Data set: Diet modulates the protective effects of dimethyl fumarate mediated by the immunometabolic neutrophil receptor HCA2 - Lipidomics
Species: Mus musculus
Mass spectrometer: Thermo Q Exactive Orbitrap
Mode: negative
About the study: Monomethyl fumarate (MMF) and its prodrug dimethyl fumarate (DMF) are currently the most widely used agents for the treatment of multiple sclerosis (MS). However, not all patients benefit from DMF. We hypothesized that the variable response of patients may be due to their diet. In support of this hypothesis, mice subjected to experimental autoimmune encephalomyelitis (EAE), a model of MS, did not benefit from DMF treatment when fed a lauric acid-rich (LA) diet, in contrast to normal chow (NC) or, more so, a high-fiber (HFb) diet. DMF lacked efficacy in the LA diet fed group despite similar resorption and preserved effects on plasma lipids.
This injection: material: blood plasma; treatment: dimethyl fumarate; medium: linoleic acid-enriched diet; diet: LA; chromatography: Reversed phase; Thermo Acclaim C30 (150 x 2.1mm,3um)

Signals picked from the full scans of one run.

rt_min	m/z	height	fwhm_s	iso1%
3.48	1838.120	6.7e5	13	88
3.48	653.405	6.7e5	10	52
3.48	1882.144	6.4e5	13	86
3.48	524.335	5.1e5	12	-
3.48	464.314	4.6e5	11	-
3.48	307.264	3.4e5	16	-
3.48	378.241	2.8e5	34	-
3.48	728.336	1.5e5	13	-
3.48	485.383	1.1e5	10	-
3.48	1317.672	8.0e4	10	-
3.52	1750.069	6.0e5	19	90
3.52	1794.095	5.8e5	17	101
3.52	660.349	3.3e5	13	-
3.52	701.426	2.6e5	10	-
3.52	745.453	2.4e5	10	40
3.52	691.398	1.9e5	10	-
3.52	796.323	8.3e4	10	-
3.52	582.334	8.2e4	10	-
3.56	1706.044	5.3e5	19	91
3.56	594.339	1.3e5	11	-
3.56	344.004	6.9e4	28	-
3.56	377.246	5.8e4	11	-
3.61	436.283	6.9e5	14	29
3.61	1662.018	4.5e5	19	88
3.61	1617.991	3.6e5	16	85
3.61	463.291	2.1e5	19	26
3.61	622.334	2.0e5	14	-
3.61	344.997	1.2e5	33	-
3.61	1135.510	8.4e4	16	67
3.61	541.166	6.9e4	14	-
3.61	758.309	6.0e4	13	-
3.61	1161.526	5.2e4	11	77
3.65	674.184	3.1e5	19	39
3.65	1573.965	2.7e5	16	84
3.65	658.173	2.3e5	21	50
3.65	494.289	2.1e5	11	-
3.65	1529.940	2.0e5	17	86
3.65	413.306	2.0e5	11	29
3.65	568.177	1.6e5	21	39
3.65	556.354	1.5e5	11	-
3.65	1227.335	1.4e5	14	77
3.65	1485.914	1.3e5	19	90
3.65	690.321	9.3e4	11	-
3.65	1123.508	9.1e4	11	-
3.65	600.167	7.7e4	16	-
3.65	550.352	4.2e4	13	-
3.70	552.367	1.1e6	14	30
3.70	682.150	6.1e5	16	42
3.70	750.137	4.0e5	16	41
3.70	674.220	2.6e5	21	54
3.70	269.248	2.4e5	16	21
3.70	1289.390	1.5e5	14	102
3.70	438.299	1.3e5	11	-
3.70	636.145	1.2e5	18	61
3.70	672.121	1.2e5	16	38
3.70	818.124	1.1e5	21	62
3.70	624.144	1.1e5	14	35
3.70	540.162	9.3e4	18	-
3.70	650.139	8.7e4	14	-
3.70	453.262	8.5e4	17	29
3.70	1441.886	8.4e4	11	94
3.70	959.165	8.3e4	14	-
3.70	692.132	7.9e4	17	-
3.70	732.132	7.3e4	14	-
3.70	886.112	7.2e4	11	-
3.70	557.333	6.5e4	19	-
3.70	526.182	6.4e4	14	-
3.70	505.313	6.0e4	19	-
3.70	981.148	5.1e4	14	-
3.70	511.158	4.3e4	14	-
3.70	680.155	4.3e4	14	-
3.70	615.168	4.0e4	17	-
3.70	696.202	3.9e4	11	-
3.75	580.362	7.4e5	13	31
3.75	485.069	6.0e5	10	-
3.75	520.341	5.2e5	13	27
3.75	667.308	3.6e5	11	-
3.75	462.299	3.0e5	13	-
3.75	271.228	1.8e5	14	-
3.75	466.294	1.4e5	15	-
3.75	479.278	1.2e5	15	-
3.75	676.162	1.1e5	23	45
3.75	507.315	1.1e5	15	-
3.75	524.299	9.8e4	13	-
3.75	520.305	9.3e4	10	-
3.75	1245.326	9.0e4	19	83
3.75	585.159	8.7e4	22	-
3.75	740.109	7.9e4	14	-
3.75	311.168	7.8e4	27	-
3.75	632.173	7.6e4	16	-
3.75	648.350	7.1e4	11	-
3.80	557.108	5.8e5	10	36
3.80	696.452	1.8e5	10	-
3.80	586.166	1.0e5	23	-
3.80	467.316	7.6e4	13	-
3.80	630.156	4.6e4	21	-
3.84	618.377	8.3e5	11	37
3.84	558.356	6.5e5	11	32
3.84	1137.525	6.3e5	20	71
3.84	489.306	5.0e5	13	23
3.84	295.264	3.9e5	11	26
3.84	533.333	3.7e5	14	27
3.84	694.430	3.3e5	11	38
3.84	1205.513	2.5e5	8	-
3.84	424.285	2.3e5	15	-
3.84	489.278	1.8e5	9	-
3.84	325.184	1.3e5	33	-
3.84	816.539	1.2e5	8	-
3.84	1660.885	1.1e5	8	-
3.84	321.242	1.1e5	9	-
3.84	439.285	1.0e5	10	-
3.84	253.254	1.0e5	9	-
3.84	323.259	9.4e4	15	-
3.84	889.342	9.1e4	8	78
3.84	697.358	7.0e4	9	-
3.84	333.279	6.9e4	7	-
3.84	737.484	6.3e4	9	-
3.87	293.175	2.9e5	26	-
3.87	840.312	2.3e5	8	-
3.87	297.243	2.1e5	11	-
3.87	588.330	1.8e5	14	-
3.87	626.322	1.7e5	26	40
3.87	908.300	1.7e5	8	-
3.87	1499.648	1.1e5	8	-
3.87	694.308	1.1e5	8	-
3.87	634.409	1.1e5	11	46
3.87	1289.667	9.5e4	8	-
3.87	1272.730	9.2e4	8	-
3.87	443.301	8.4e4	13	-
3.87	935.348	8.1e4	8	-
3.91	772.324	5.2e5	8	29
3.91	1363.674	3.9e5	8	-
3.91	361.163	2.4e5	29	-
3.91	1431.662	1.9e5	8	75
3.91	1285.657	1.4e5	8	-
3.91	748.362	1.2e5	8	-
3.93	1295.687	9.7e5	15	73
3.93	1819.049	5.9e5	21	113
3.93	1741.031	1.3e5	18	147
3.93	405.189	1.2e5	29	-
3.97	1135.751	5.1e5	11	84
3.97	1081.696	4.8e5	13	73
3.97	1605.056	4.4e5	11	82
3.97	508.390	4.2e5	9	-
3.97	2866.750	4.2e5	15	-
3.97	2342.402	3.0e5	16	128
3.97	711.448	2.9e5	11	-
3.97	1203.739	2.6e5	21	67
3.97	1176.696	2.5e5	20	-
3.97	1089.709	2.4e5	20	-
3.97	1673.045	2.4e5	11	90
3.97	1241.714	2.2e5	21	-
3.97	652.323	1.9e5	18	-
3.97	1727.096	1.9e5	13	-
3.97	437.266	1.8e5	18	-
3.97	2197.405	1.6e5	13	-
3.97	339.200	1.3e5	40	-
4.00	558.332	1.0e6	13	38
4.00	2274.414	9.2e5	13	115
4.00	1105.743	8.3e5	9	67
4.00	1641.103	7.5e5	12	110
4.00	509.288	5.7e5	9	-
4.00	1031.703	4.9e5	9	-
4.00	2797.763	4.8e5	13	219
4.00	2468.605	4.0e5	9	-
4.00	1390.722	3.2e5	18	79
4.00	585.351	3.0e5	16	-
4.00	1915.082	2.8e5	18	-
4.00	1173.728	2.8e5	13	52
4.00	1108.715	2.8e5	13	-
4.00	1629.101	2.7e5	9	-
4.00	463.282	1.9e5	7	-
4.00	1697.088	1.9e5	16	-
4.00	1633.079	1.5e5	16	-
4.05	1061.678	8.6e5	12	49
4.05	303.232	8.5e5	10	-
4.05	309.279	4.1e5	13	-
4.05	1709.090	3.2e5	15	65
4.05	1149.684	2.9e5	21	-
4.05	568.001	2.5e5	16	-
4.05	867.359	2.2e5	23	58
4.05	610.372	1.9e5	15	-
4.05	1151.684	1.7e5	21	-
4.05	1699.052	1.5e5	16	130
4.05	380.257	9.8e4	38	-
4.05	409.312	9.1e4	16	-
4.05	1313.672	9.0e4	22	-
4.09	1071.660	8.1e5	15	54
4.09	1595.021	6.3e5	13	66
4.09	564.331	4.5e5	15	37
4.09	1185.728	3.3e5	15	-
4.09	2118.384	2.6e5	13	-
4.09	1029.689	1.9e5	8	-
4.09	2187.369	1.7e5	13	-
4.09	1230.708	1.7e5	19	-
4.13	506.325	8.6e5	9	-
4.13	548.297	7.7e5	16	-
4.13	1139.648	3.7e5	17	67
4.13	1363.675	3.4e5	7	69
4.13	1663.013	2.4e5	15	121
